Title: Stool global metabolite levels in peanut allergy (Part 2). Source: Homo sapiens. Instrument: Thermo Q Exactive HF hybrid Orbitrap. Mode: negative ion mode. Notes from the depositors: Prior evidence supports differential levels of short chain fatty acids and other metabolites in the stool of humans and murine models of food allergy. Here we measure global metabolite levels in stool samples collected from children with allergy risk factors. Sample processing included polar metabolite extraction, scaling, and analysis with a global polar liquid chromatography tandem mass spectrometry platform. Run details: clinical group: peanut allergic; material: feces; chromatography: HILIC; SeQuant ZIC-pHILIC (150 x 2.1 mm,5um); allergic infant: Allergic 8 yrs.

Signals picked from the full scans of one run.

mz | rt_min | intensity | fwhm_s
268.1308 | 2.93 | 1.5e5 | 18
403.2159 | 2.93 | 1.5e5 | 11
233.0849 | 2.93 | 1.3e5 | 15
289.1813 | 2.93 | 1.3e5 | 11
243.1676 | 2.93 | 1.2e5 | 20
233.1199 | 2.93 | 1.0e5 | 23
459.3117 | 2.93 | 1.0e5 | 19
281.1657 | 2.93 | 9.8e4 | 18
411.3113 | 2.93 | 9.1e4 | 9
517.3170 | 2.93 | 8.9e4 | 25
489.3585 | 2.93 | 8.7e4 | 10
431.2460 | 2.93 | 7.4e4 | 13
481.3533 | 2.96 | 3.2e5 | 19
240.1277 | 2.96 | 3.1e5 | 15
214.1118 | 2.96 | 2.9e5 | 13
229.1520 | 2.96 | 2.7e5 | 17
281.1308 | 2.96 | 2.6e5 | 14
299.2019 | 2.96 | 2.5e5 | 13
231.1674 | 2.96 | 2.2e5 | 20
461.3270 | 2.96 | 2.1e5 | 19
316.6184 | 2.96 | 2.0e5 | 20
457.2126 | 2.96 | 1.8e5 | 15
503.3377 | 2.96 | 1.4e5 | 26
288.2018 | 2.96 | 1.3e5 | 17
239.2017 | 2.96 | 1.3e5 | 15
269.1489 | 2.96 | 1.3e5 | 16
238.0774 | 2.96 | 1.2e5 | 14
491.3373 | 2.96 | 1.2e5 | 25
533.3837 | 2.96 | 1.2e5 | 20
329.1757 | 2.96 | 1.2e5 | 18
527.2679 | 2.96 | 1.1e5 | 17
310.2149 | 2.96 | 9.5e4 | 19
216.6457 | 2.96 | 9.4e4 | 12
230.1250 | 2.96 | 8.2e4 | 11
287.1947 | 2.96 | 8.0e4 | 12
280.2047 | 2.96 | 7.9e4 | 10
419.2804 | 2.96 | 7.6e4 | 19
228.1440 | 2.96 | 7.0e4 | 14
312.0369 | 2.96 | 6.8e4 | 6
489.3223 | 2.96 | 6.4e4 | 21
